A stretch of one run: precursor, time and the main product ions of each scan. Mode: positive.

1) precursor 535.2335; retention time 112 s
strong (>30%): 297.096
medium (5-30%): 191.131 205.098 261.129 279.876 298.098 308.052 308.794 354.111 380.845

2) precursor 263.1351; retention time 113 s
strong (>30%): 261.131
medium (5-30%): 263.136

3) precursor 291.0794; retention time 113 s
strong (>30%): 289.087 291.080
medium (5-30%): 81.068 85.065 119.018 151.080 159.063 177.047 222.020 289.171

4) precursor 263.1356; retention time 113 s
strong (>30%): 261.129
medium (5-30%): 263.137

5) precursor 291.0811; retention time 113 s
strong (>30%): 289.087 291.083
medium (5-30%): 103.052 116.011 121.069 174.061 177.092 185.037 199.090 245.080

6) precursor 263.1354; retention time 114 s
strong (>30%): 261.131
medium (5-30%): 263.136

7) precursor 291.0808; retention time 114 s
strong (>30%): 289.090 291.082
medium (5-30%): 143.986 177.044 231.082 232.088 239.077 246.955 249.042 288.930

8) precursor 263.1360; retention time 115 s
strong (>30%): 261.131 263.137

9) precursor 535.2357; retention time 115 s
strong (>30%): 297.091
medium (5-30%): 261.133 298.096

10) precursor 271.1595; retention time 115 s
strong (>30%): 103.039 133.085 207.122 253.128
medium (5-30%): 89.060 121.087 131.071 147.063 235.118 254.130

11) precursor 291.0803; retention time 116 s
strong (>30%): 289.089 291.083
medium (5-30%): 129.079 181.030 222.022
weak (<5%): 126.045 152.083 185.035 209.124 265.089

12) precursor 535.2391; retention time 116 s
strong (>30%): 297.092
medium (5-30%): 152.080 162.089 261.132 298.084 299.103 326.106 335.067 367.098 443.028

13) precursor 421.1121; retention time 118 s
strong (>30%): 421.116
medium (5-30%): 180.103 186.062 221.078 283.032 347.071 372.990 375.036 404.113 419.283

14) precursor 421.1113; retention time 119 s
strong (>30%): 421.111
medium (5-30%): 142.061 154.930 159.012 161.024 188.104 212.152 227.209 239.088 357.226

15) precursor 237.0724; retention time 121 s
strong (>30%): 237.074
medium (5-30%): 87.048 137.109 178.087 189.059 190.114 201.052 208.058 220.113 232.047

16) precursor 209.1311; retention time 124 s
strong (>30%): 107.050 116.057 149.110 156.051 164.109 165.086 166.098 177.905 193.102 204.121

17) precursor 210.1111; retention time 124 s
strong (>30%): 210.111
medium (5-30%): 96.041 103.074 148.110 164.115 181.094
weak (<5%): 84.082 137.060 144.043 190.070

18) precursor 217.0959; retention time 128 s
strong (>30%): 144.081 217.099
medium (5-30%): 92.029 135.081 143.075 145.084 166.045 195.025 199.092 203.988

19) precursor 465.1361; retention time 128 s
strong (>30%): 465.140
medium (5-30%): 84.081 175.064 304.074 305.163 322.055 335.103 366.096 430.137 462.224

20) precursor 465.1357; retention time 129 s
strong (>30%): 465.139
medium (5-30%): 215.083 230.104 347.141 387.140 447.098 462.224
weak (<5%): 195.048 376.172 463.292

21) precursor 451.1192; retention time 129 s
strong (>30%): 451.120
medium (5-30%): 163.033 195.115 235.085 288.750 331.170 358.662 372.258 382.165 448.162

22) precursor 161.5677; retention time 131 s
strong (>30%): 126.045 139.052 148.057
medium (5-30%): 100.988 120.990 122.037 128.038 145.013 147.050 149.060

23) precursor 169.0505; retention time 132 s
strong (>30%): 169.049
medium (5-30%): 126.043 130.967 135.047 139.050 146.042 147.036 148.035 148.055 163.020

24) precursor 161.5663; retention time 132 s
strong (>30%): 126.043 139.051 148.053
medium (5-30%): 91.021 119.002 128.044 135.049 145.016 145.034 147.048

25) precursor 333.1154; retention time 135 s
strong (>30%): 333.117
medium (5-30%): 275.108
weak (<5%): 135.081 164.072 203.095 207.053 276.117 314.135 315.085 318.173

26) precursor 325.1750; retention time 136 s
strong (>30%): 325.177
medium (5-30%): 189.104 207.112
weak (<5%): 142.815 170.073 207.147 223.113 263.101 322.904 323.157

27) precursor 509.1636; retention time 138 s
strong (>30%): 509.164
medium (5-30%): 113.061 208.075 230.110 327.197 338.054 349.179 368.196 417.998 507.170

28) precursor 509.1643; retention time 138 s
strong (>30%): 509.164
medium (5-30%): 195.060 230.057 287.147 335.126
weak (<5%): 146.068 213.124 239.100 283.092 315.173

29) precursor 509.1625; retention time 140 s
strong (>30%): 509.167
medium (5-30%): 155.083 191.095 377.137 395.172 431.176 507.170
weak (<5%): 359.268 461.087 493.253

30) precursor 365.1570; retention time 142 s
strong (>30%): 365.157
medium (5-30%): 363.162
weak (<5%): 86.095 116.075 182.081 269.108 277.105 297.071 305.157 321.118

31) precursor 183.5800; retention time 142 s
strong (>30%): 161.064
medium (5-30%): 126.046 139.052 145.021 148.057 159.969 163.028 181.039
weak (<5%): 117.037 136.052

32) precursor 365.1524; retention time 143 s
strong (>30%): 363.161
medium (5-30%): 305.156 365.158

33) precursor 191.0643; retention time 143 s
strong (>30%): 139.053 147.039 161.063 169.051 179.001 191.063
medium (5-30%): 89.061 154.159 163.027 176.982

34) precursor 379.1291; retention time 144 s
strong (>30%): 377.141 379.131
medium (5-30%): 189.041 233.073 249.045 265.101 277.097 319.139
weak (<5%): 163.029 207.054

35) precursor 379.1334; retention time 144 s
strong (>30%): 377.141 379.131
medium (5-30%): 319.135
weak (<5%): 221.068

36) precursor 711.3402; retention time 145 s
strong (>30%): 385.142
medium (5-30%): 139.077 190.094 306.091 349.187 386.155 387.163 472.152 551.630 709.217

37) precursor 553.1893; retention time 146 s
strong (>30%): 553.188
medium (5-30%): 167.103 287.055 440.245 469.258 550.294
weak (<5%): 130.044 209.122 235.104 551.164

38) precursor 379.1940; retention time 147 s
strong (>30%): 377.142 379.195
medium (5-30%): 319.133 347.170 374.105 377.075 377.188
weak (<5%): 120.081 247.103 317.093

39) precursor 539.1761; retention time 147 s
strong (>30%): 539.174
medium (5-30%): 105.075 277.075 347.162 377.142 378.148 419.224 437.229
weak (<5%): 233.064 238.098

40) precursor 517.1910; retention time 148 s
strong (>30%): 437.238
medium (5-30%): 130.050 137.062 201.114 205.102 351.097 377.794 401.313 438.229 481.546

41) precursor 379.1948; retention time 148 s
strong (>30%): 379.194
medium (5-30%): 138.069 169.098 301.207 319.144 377.127 377.172
weak (<5%): 173.001 207.096 282.028

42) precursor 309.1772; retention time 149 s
strong (>30%): 209.127 309.180
weak (<5%): 86.093 124.076 176.092 213.126 245.034 250.092 257.053 293.096

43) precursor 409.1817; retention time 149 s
strong (>30%): 407.188 409.183

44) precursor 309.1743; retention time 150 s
strong (>30%): 89.059 129.110 137.095 169.893 170.059 189.097 205.099 235.113 251.019 307.673

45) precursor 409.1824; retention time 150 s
strong (>30%): 409.183
medium (5-30%): 407.191
weak (<5%): 207.055 233.068 251.084 275.110 365.151

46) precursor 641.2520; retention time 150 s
strong (>30%): 371.227
medium (5-30%): 89.060 133.085 156.011 177.112 271.032 372.231

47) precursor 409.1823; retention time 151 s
strong (>30%): 407.189
medium (5-30%): 349.184 409.185

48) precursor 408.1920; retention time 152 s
strong (>30%): 349.183 408.193
medium (5-30%): 350.187

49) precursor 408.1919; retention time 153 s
strong (>30%): 349.182 408.192
medium (5-30%): 350.186

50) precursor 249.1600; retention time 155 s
strong (>30%): 249.159
medium (5-30%): 82.066 101.059 119.089 129.097 133.049 155.974 176.125 189.009 231.166

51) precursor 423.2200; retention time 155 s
strong (>30%): 421.168 423.221
medium (5-30%): 363.166
weak (<5%): 135.079 292.145 301.124 321.123 384.078 391.197

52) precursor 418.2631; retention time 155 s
strong (>30%): 87.046 89.059 103.039 131.070 269.175 283.176 339.210 363.162 399.187 416.207

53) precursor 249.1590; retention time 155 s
strong (>30%): 249.160
medium (5-30%): 132.081 135.106 149.109 182.078 193.993 200.118 224.983 229.066 229.160

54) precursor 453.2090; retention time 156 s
strong (>30%): 451.214 453.211
weak (<5%): 123.983

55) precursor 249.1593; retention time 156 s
strong (>30%): 249.160
medium (5-30%): 86.034 86.096 100.078 179.074 231.101 232.105
weak (<5%): 105.067 131.077 229.036

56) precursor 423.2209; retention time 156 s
strong (>30%): 423.219
medium (5-30%): 160.045 228.065 251.074 272.090 272.213 273.037 287.147 406.161 421.187

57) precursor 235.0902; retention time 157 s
strong (>30%): 147.037 205.014 235.090
medium (5-30%): 125.022 138.032 160.046 178.996 182.059 206.019 223.024

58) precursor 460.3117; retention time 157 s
strong (>30%): 415.254 460.312
medium (5-30%): 89.058 133.087 177.109 193.065 195.059 327.210 416.256 439.212

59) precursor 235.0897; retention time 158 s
strong (>30%): 147.036 235.092
medium (5-30%): 138.035 139.035 146.038 160.047 179.001 180.003 204.070 205.018

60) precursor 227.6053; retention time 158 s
strong (>30%): 161.066 163.028 205.091 207.054
medium (5-30%): 139.052 174.072 181.037 183.078 189.042 225.066

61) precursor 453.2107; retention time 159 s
strong (>30%): 451.215
medium (5-30%): 393.209 453.212

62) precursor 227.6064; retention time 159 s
strong (>30%): 161.062 183.078 205.092 207.055
medium (5-30%): 139.051 145.016 148.056 163.027 181.038 189.043

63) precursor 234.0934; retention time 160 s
strong (>30%): 234.092
medium (5-30%): 139.052 146.040 161.066 163.033 168.054 174.072 183.077 205.090 207.053

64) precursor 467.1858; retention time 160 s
strong (>30%): 465.192 467.187
medium (5-30%): 407.188
weak (<5%): 129.056 233.069 277.099 381.135 408.190

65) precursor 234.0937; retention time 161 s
strong (>30%): 161.066 183.078 234.095
medium (5-30%): 97.099 126.046 137.037 139.052 205.094 206.090 207.056

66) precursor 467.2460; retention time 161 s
strong (>30%): 465.195 467.248
medium (5-30%): 407.190 408.196

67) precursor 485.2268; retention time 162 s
strong (>30%): 482.266 483.267
medium (5-30%): 423.230 424.229 467.221 485.231
weak (<5%): 180.101

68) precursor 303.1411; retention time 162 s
strong (>30%): 303.142
medium (5-30%): 143.119 171.111 275.107
weak (<5%): 119.087 131.102 132.103 201.076 217.102 258.106

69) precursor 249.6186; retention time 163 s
strong (>30%): 163.027 205.091 207.053 227.105
medium (5-30%): 161.065 181.037 183.078 189.043 196.087 233.070

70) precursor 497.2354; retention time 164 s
strong (>30%): 495.242 497.236
medium (5-30%): 437.236

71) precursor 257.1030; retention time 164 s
strong (>30%): 138.032 147.037 160.046 179.001 205.015 235.094 257.102
medium (5-30%): 148.041 182.059 223.030

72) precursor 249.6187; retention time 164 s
strong (>30%): 161.066 205.090 207.054 227.104 233.069
medium (5-30%): 145.016 163.025 183.077 189.044 225.066

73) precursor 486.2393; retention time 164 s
strong (>30%): 483.267
medium (5-30%): 257.103 423.229 484.269

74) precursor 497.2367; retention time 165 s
strong (>30%): 495.242
medium (5-30%): 437.236 497.237

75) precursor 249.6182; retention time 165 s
strong (>30%): 205.091 207.056 227.104
medium (5-30%): 145.019 161.065 174.074 183.077 189.044 225.064 233.071

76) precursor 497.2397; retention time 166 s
strong (>30%): 495.241
medium (5-30%): 437.235 497.240

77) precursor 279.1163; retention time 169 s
strong (>30%): 147.038 160.045 182.061 205.017 279.117
medium (5-30%): 89.061 204.073 231.032 235.090 249.041

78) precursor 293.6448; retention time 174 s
strong (>30%): 207.053 233.071 251.080 271.131 277.096
medium (5-30%): 161.064 163.029 189.045 196.087 249.116

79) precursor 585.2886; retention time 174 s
strong (>30%): 583.293 585.289

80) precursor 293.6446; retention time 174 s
strong (>30%): 207.054 233.071 249.117 251.080 271.131 277.096
medium (5-30%): 163.028 189.044 196.085 240.110

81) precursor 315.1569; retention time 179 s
strong (>30%): 315.157
medium (5-30%): 207.054 233.069 251.080 277.096 293.144
weak (<5%): 89.059 189.044 218.097 271.131

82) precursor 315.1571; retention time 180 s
strong (>30%): 315.156
medium (5-30%): 89.059 161.064 207.052 277.096 293.143
weak (<5%): 133.083 196.085 233.068 251.077

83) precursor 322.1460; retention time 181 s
strong (>30%): 164.071 322.146
medium (5-30%): 146.042 147.039 155.047 159.048 181.063 182.081 204.069 221.071

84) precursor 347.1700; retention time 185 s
strong (>30%): 347.167
medium (5-30%): 182.059 345.157
weak (<5%): 89.060 122.046 133.081 138.033 147.040 160.044 251.169

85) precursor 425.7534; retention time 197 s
strong (>30%): 89.059 133.085 166.091 177.111 188.103 210.116 232.129 417.241
medium (5-30%): 144.078 406.251

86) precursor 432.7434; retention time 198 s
strong (>30%): 89.059 103.039 133.084 166.089 177.112 210.118 424.233
medium (5-30%): 103.074 239.119 254.141

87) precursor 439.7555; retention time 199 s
strong (>30%): 89.059 133.085 144.078 166.091 177.113 188.103
medium (5-30%): 87.044 210.115 221.139 232.130

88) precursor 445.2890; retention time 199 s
strong (>30%): 89.059 133.086 177.112 428.263 443.237
medium (5-30%): 166.092 232.130 436.777 439.257 443.740

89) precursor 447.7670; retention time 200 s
strong (>30%): 89.060 133.086 177.112 188.102 439.255
medium (5-30%): 144.078 166.091 210.115 221.139 428.264

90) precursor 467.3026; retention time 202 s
strong (>30%): 89.060 133.085 166.090 177.112 188.103 461.269 465.247 465.753
medium (5-30%): 221.138 450.277

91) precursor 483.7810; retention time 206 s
strong (>30%): 89.059 133.085 177.112 188.103 349.137
medium (5-30%): 138.092 144.078 166.092 221.139 345.144

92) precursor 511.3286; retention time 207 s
strong (>30%): 89.059 133.086 144.078 177.111 505.294 509.276
medium (5-30%): 221.138 232.130 503.316 509.783

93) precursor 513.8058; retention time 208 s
strong (>30%): 89.060 133.086 166.090 177.112 505.292 513.807
medium (5-30%): 210.115 232.129 494.295 505.797

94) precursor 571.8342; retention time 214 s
strong (>30%): 89.059 133.086 166.090 177.113
medium (5-30%): 87.045 144.079 221.139 254.141 568.848 569.311

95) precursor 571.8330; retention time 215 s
strong (>30%): 89.059 133.084 177.113 188.101 221.135
medium (5-30%): 144.075 166.091 210.117 232.130 569.306

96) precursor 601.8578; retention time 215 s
strong (>30%): 89.060 133.086 166.091 177.111 590.867 593.342 593.846 601.861
medium (5-30%): 144.078 591.372

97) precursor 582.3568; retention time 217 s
strong (>30%): 89.058 133.086 177.111 221.137
medium (5-30%): 102.073 155.098 178.117 199.127 579.342 580.347

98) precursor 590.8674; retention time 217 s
strong (>30%): 89.059 103.041 133.085 177.112 221.135 265.164 589.315
medium (5-30%): 87.046 199.127 243.154

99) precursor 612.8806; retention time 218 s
strong (>30%): 89.059 133.086 177.111 344.171 468.249 593.331 611.338
medium (5-30%): 343.174 594.336 612.879

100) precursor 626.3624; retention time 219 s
strong (>30%): 89.059 133.085 177.112 623.032 624.030
medium (5-30%): 124.078 199.124 221.136 623.869 624.367

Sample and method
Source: Homo sapiens
MS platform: maXis impact HD
Method: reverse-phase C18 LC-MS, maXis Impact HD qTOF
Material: stool (fecal swab)
Extract: 90% ethanol-water
Dataset: American Gut Phase 1 - Metabolomics
MassIVE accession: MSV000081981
